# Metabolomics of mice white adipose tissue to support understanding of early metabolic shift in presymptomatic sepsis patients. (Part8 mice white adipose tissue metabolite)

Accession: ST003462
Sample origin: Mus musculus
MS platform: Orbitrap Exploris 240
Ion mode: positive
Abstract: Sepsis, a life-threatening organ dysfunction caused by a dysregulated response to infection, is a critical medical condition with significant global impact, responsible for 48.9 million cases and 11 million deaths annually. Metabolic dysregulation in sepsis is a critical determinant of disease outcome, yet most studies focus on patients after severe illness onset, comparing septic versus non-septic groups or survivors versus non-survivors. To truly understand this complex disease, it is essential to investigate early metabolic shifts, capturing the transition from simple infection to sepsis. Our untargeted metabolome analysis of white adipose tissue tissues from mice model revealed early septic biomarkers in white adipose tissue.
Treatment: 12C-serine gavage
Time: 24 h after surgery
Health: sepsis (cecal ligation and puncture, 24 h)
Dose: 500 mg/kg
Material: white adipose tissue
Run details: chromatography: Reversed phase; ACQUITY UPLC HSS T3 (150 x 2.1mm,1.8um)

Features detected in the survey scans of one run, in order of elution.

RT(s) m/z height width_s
584 97.101 6.7e4 5
584 127.075 6.5e4 8
585 584.358 5.1e5 9
585 372.347 3.9e5 4
585 540.332 3.7e5 9
585 394.330 2.0e5 3
585 213.185 8.0e4 28
585 84.044 7.7e4 10
585 255.158 7.1e4 8
585 503.799 5.9e4 4
585 177.112 1.8e5 5
585 391.315 1.3e5 3
585 70.073 1.1e5 20
585 557.915 9.5e4 8
585 213.160 8.2e4 51
585 302.305 8.0e4 4
585 183.138 7.9e4 13
586 449.318 3.0e5 4
586 89.085 8.6e4 13
586 152.969 7.1e4 9
587 343.296 2.5e5 5
587 532.710 6.9e4 5
587 624.236 6.7e4 29
587 472.780 8.8e4 18
587 70.065 8.0e4 7
587 131.070 7.4e4 5
587 335.279 7.2e4 4
588 267.194 1.8e5 5
588 354.270 8.3e4 51
588 481.817 8.1e4 55
588 535.902 7.0e4 7
588 517.778 6.5e4 3
588 406.120 2.4e5 4
588 150.112 6.8e4 8
588 163.075 6.3e4 10
589 227.201 2.7e5 13
589 209.190 1.6e5 8
589 244.227 1.1e5 12
589 289.274 6.9e4 3
589 300.290 6.4e4 10
590 129.048 6.6e4 13
590 323.916 6.1e4 7
590 172.170 6.0e4 5
590 535.400 1.5e5 9
590 99.080 8.2e4 91
590 233.190 7.3e4 9
590 469.329 7.2e4 4
590 154.123 6.5e4 9
590 125.032 6.3e4 11
591 571.429 2.4e5 22
591 299.222 1.5e5 5
591 339.214 1.2e5 3
591 240.232 9.1e4 5
591 103.075 7.8e4 37
592 446.801 7.0e4 8
592 253.143 6.9e4 17
592 214.217 2.5e5 4
592 383.141 2.2e5 5
592 189.112 1.2e5 13
592 249.206 8.3e4 13
592 285.298 7.2e4 5
592 103.050 7.0e4 30
592 190.988 6.7e4 9
593 301.238 1.7e5 4
593 327.078 8.5e4 49
593 257.248 7.9e4 19
593 207.159 7.1e4 12
593 88.022 6.7e4 11
593 135.102 5.7e4 11
594 315.253 7.4e4 6
594 148.097 5.8e4 6
595 311.219 1.3e5 7
595 355.246 8.5e4 3
596 513.387 1.2e5 12
596 314.269 8.8e4 3
596 659.481 8.2e4 8
596 615.455 7.9e4 22
596 225.185 6.9e4 10
596 143.107 6.7e4 5
596 265.252 6.4e4 5
596 282.204 6.0e4 7
596 70.065 6.0e4 6
596 289.237 1.6e5 7
597 412.379 2.1e5 5
597 127.112 1.3e5 7
597 535.335 1.1e5 97
597 299.269 7.9e4 3
597 89.085 6.7e4 29
597 172.170 6.5e4 12
598 285.242 3.0e5 8
598 329.211 2.1e5 5
598 276.290 1.7e5 4
598 243.195 1.6e5 9
598 356.352 1.4e5 4
598 237.221 1.1e5 14
598 614.447 1.0e5 3
598 658.474 8.3e4 3
598 532.710 6.4e4 16
598 133.960 5.7e4 6
598 568.340 2.2e5 5
598 570.421 1.5e5 4
598 113.096 7.7e4 12
598 295.226 7.3e4 18
598 177.956 6.5e4 15
599 394.316 9.3e4 3
599 491.309 8.8e4 19
599 446.801 7.6e4 4
599 230.183 5.9e4 9
600 480.157 4.3e5 4
600 371.101 4.2e5 4
600 445.120 3.4e5 4
600 297.082 3.3e5 4
600 223.064 2.6e5 4
600 167.055 1.8e5 3
600 115.039 1.5e5 46
600 526.395 1.3e5 3
600 438.342 1.2e5 3
600 482.369 1.2e5 3
600 518.812 8.6e4 24
600 246.862 8.5e4 76
600 556.442 8.0e4 17
600 135.117 7.5e4 7
600 168.102 7.3e4 20
600 572.433 6.3e4 5
600 454.767 6.2e4 11
600 579.361 9.4e4 40
600 587.868 7.8e4 7
600 369.384 6.8e4 10
600 261.242 6.5e4 5
600 335.279 6.3e4 6
601 184.133 7.8e4 3
601 88.022 6.6e4 16
602 258.214 1.1e5 87
602 548.452 8.5e4 64
602 85.101 7.2e4 22
602 326.147 6.4e4 5
602 631.894 6.1e4 5
602 359.243 9.2e4 49
602 291.195 8.5e4 158
602 153.127 7.6e4 42
602 287.269 7.2e4 11
602 197.117 6.2e4 8
603 367.251 2.2e5 4
603 358.241 1.5e5 7
603 400.342 1.3e5 5
603 491.374 1.0e5 7
603 542.322 9.0e4 3
603 348.274 7.9e4 9
603 143.070 6.8e4 19
603 337.932 6.8e4 14
603 511.327 6.6e4 6
603 528.768 6.5e4 7
604 353.230 3.5e5 9
604 294.240 3.0e5 5
604 313.310 6.5e4 16
604 455.288 6.4e4 8
604 469.295 6.4e4 11
604 309.240 1.1e5 39
604 139.075 7.9e4 41
604 619.527 7.2e4 5
604 84.044 6.9e4 11
605 290.926 9.3e4 81
606 549.416 2.2e5 20
606 193.159 6.3e4 9
606 89.964 5.7e4 14
606 253.143 6.1e4 11
607 113.096 7.2e4 20
607 230.183 7.1e4 12
607 207.174 6.8e4 22
607 448.349 5.9e4 7
608 336.311 7.7e4 22
608 318.264 6.3e4 5
608 445.288 6.2e4 5
608 360.362 1.8e5 5
608 225.185 7.4e4 6
608 595.372 6.5e4 7
609 557.348 1.0e5 17
609 319.284 7.1e4 20
609 239.200 7.0e4 6
610 250.214 1.5e5 4
610 199.126 7.8e4 49
610 152.969 7.3e4 6
610 361.222 7.2e4 8
610 511.328 7.0e4 4
610 148.097 5.7e4 16
611 276.225 7.2e4 5
612 543.842 1.0e5 20
612 609.881 9.2e4 11
612 313.274 4.9e5 13
612 321.240 1.3e5 11
612 472.780 7.0e4 9
612 691.351 6.5e4 3
613 586.452 8.4e4 3
613 323.916 7.1e4 17
613 207.159 6.3e4 7
613 172.170 6.7e4 7
614 542.426 9.1e4 3
615 387.322 1.3e5 4
615 89.964 7.0e4 5
615 518.813 6.8e4 10
615 106.086 6.2e4 5
615 261.242 5.5e5 5
615 631.392 1.0e5 40
615 498.400 8.6e4 3
615 315.134 8.1e4 34
615 285.298 8.1e4 18
615 193.122 7.7e4 66
615 440.268 6.1e4 8
616 320.316 2.5e5 4
616 303.289 1.8e5 5
616 527.403 1.7e5 19
616 326.269 1.4e5 9
616 400.273 8.0e4 3
616 283.226 7.7e4 10
616 98.079 7.2e4 36
616 254.248 6.7e4 6
616 206.988 6.1e4 16
616 215.126 5.7e4 15
617 383.246 1.2e5 3
617 365.303 8.5e4 14
617 143.070 7.3e4 62
617 358.241 7.3e4 4
617 154.123 6.9e4 12
617 197.117 6.1e4 23
617 385.154 3.6e5 4
617 305.269 1.6e5 5
617 410.348 9.2e4 3
617 281.210 8.5e4 5
617 70.073 8.0e4 41
617 185.154 6.8e4 12
618 283.263 3.7e5 119
618 394.214 2.4e5 4
618 311.295 1.5e5 8
618 322.295 9.3e4 5
618 587.868 9.0e4 39
618 369.384 8.6e4 4
618 119.086 6.7e4 14
618 521.773 6.4e4 16
618 467.301 6.1e4 7
619 325.235 2.6e5 5
619 246.178 8.8e4 61
619 265.252 8.6e4 22
619 183.174 7.8e4 37
619 278.247 7.3e4 3
619 135.080 7.2e4 5
619 84.044 7.0e4 21
619 93.070 6.6e4 5
619 195.101 6.3e4 12
619 469.296 6.3e4 9
619 804.490 6.0e4 7
619 253.180 9.4e4 78
619 564.359 8.5e4 34
619 352.246 7.5e4 3
619 148.973 6.7e4 3
619 590.426 6.4e4 5
619 300.290 6.2e4 12
619 337.932 5.7e4 6
620 565.855 9.2e4 58
620 361.222 7.7e4 21
620 213.185 7.5e4 16
620 267.231 7.5e4 31
620 326.147 7.3e4 3
620 601.374 6.9e4 20
620 414.270 6.0e4 5
621 370.295 2.6e5 7
621 399.272 9.7e4 5
621 331.889 9.3e4 16
621 135.117 9.2e4 34
621 544.341 8.2e4 5
621 237.221 7.6e4 13
621 489.315 6.9e4 4
621 503.799 6.8e4 14
621 125.032 6.6e4 16
621 323.916 7.5e4 22
621 207.159 7.2e4 21
621 129.048 7.1e4 9
621 141.001 6.4e4 5
621 679.341 6.2e4 7
622 414.321 1.5e5 7
622 527.905 1.2e5 18
622 458.348 9.8e4 7
622 546.400 8.1e4 7
622 760.462 7.2e4 14
622 319.284 7.1e4 8
622 190.988 6.9e4 44
622 347.125 6.7e4 8
622 253.143 6.4e4 13
623 206.089 9.1e4 196
623 193.159 6.2e4 11
623 649.303 9.0e4 55
623 318.264 8.7e4 21
623 571.429 8.0e4 8
623 249.206 7.8e4 23
624 119.086 8.9e4 22
624 521.829 8.6e4 37
624 127.075 7.4e4 37
624 200.165 6.2e4 13
625 520.338 2.2e5 6
625 256.300 6.2e4 7
625 192.008 6.2e4 7
625 350.327 6.2e4 6
625 321.240 7.3e4 5
625 518.812 7.3e4 9
625 244.227 6.6e4 5
625 744.453 6.4e4 7
625 632.278 6.3e4 5
626 111.080 7.4e4 24
626 135.102 6.8e4 10
626 300.262 6.0e4 5
627 337.272 7.8e4 47
627 441.330 1.2e5 9
627 716.437 6.9e4 14
627 481.891 6.2e4 7
628 364.342 6.2e5 5
628 444.299 4.3e5 5
628 487.210 2.7e5 5
628 347.316 1.9e5 5
628 403.127 9.0e4 3
628 719.703 7.2e4 11
628 431.778 7.1e4 7
628 148.097 6.3e4 7
628 326.147 6.2e4 5
629 371.101 4.1e5 5
629 449.254 3.5e5 5
629 399.347 7.0e4 16
630 776.574 1.0e5 8
630 593.442 6.2e4 4
630 628.380 5.8e4 12
631 528.767 7.5e4 8
631 228.232 4.3e5 5
631 732.547 1.6e5 10
631 517.778 8.1e4 47
631 495.224 8.1e4 70
631 103.050 7.5e4 28
631 422.311 7.2e4 48
631 328.011 6.2e4 8
631 469.329 6.1e4 16
632 174.962 8.5e4 57
632 103.075 8.2e4 3
632 285.298 8.2e4 23
632 615.455 7.0e4 7
632 347.125 6.9e4 25
632 225.110 6.2e4 7
632 172.170 6.1e4 21
632 238.099 5.8e4 4
633 314.269 1.7e5 5
633 689.524 9.1e4 5
633 579.362 9.0e4 26
633 87.085 8.3e4 4
633 244.227 6.4e4 4
633 653.407 5.7e4 7
634 213.185 8.2e4 30
634 326.147 6.9e4 8
634 619.527 6.0e4 3
635 644.494 3.8e5 6
635 279.232 1.8e5 7
635 505.390 1.4e5 16
635 261.221 7.4e4 5
635 233.175 7.3e4 9
635 163.075 6.5e4 38
635 185.154 7.2e4 7
635 196.126 5.9e4 7
635 278.247 5.8e4 7
636 531.237 1.5e5 5
636 463.342 1.0e5 15
636 127.112 9.8e4 13
636 394.316 9.1e4 3
637 379.238 4.7e5 5
637 515.263 3.9e5 5
637 493.281 3.5e5 5
637 250.086 3.1e5 4
637 241.216 1.9e5 8
637 362.211 1.8e5 5
637 384.193 1.3e5 3
637 391.342 1.2e5 3
637 328.321 6.3e4 4
637 223.206 6.0e4 3
637 557.445 1.7e5 7
637 572.453 1.1e5 3
637 413.324 9.7e4 3
637 469.295 9.0e4 9
637 415.211 8.5e4 51
637 609.881 7.3e4 11
637 153.127 7.0e4 3
637 144.066 6.5e4 4
637 532.710 6.3e4 19
637 168.102 6.2e4 6
638 512.416 5.6e5 6
638 144.983 8.8e4 87
638 359.243 8.6e4 5
638 111.080 8.5e4 76
638 67.054 8.3e4 11
638 457.400 8.0e4 3
638 804.490 7.7e4 14
638 521.829 7.4e4 5
638 229.143 7.3e4 9
638 479.371 7.3e4 36
638 173.117 2.4e5 9
638 187.133 1.1e5 8
638 505.891 8.5e4 18
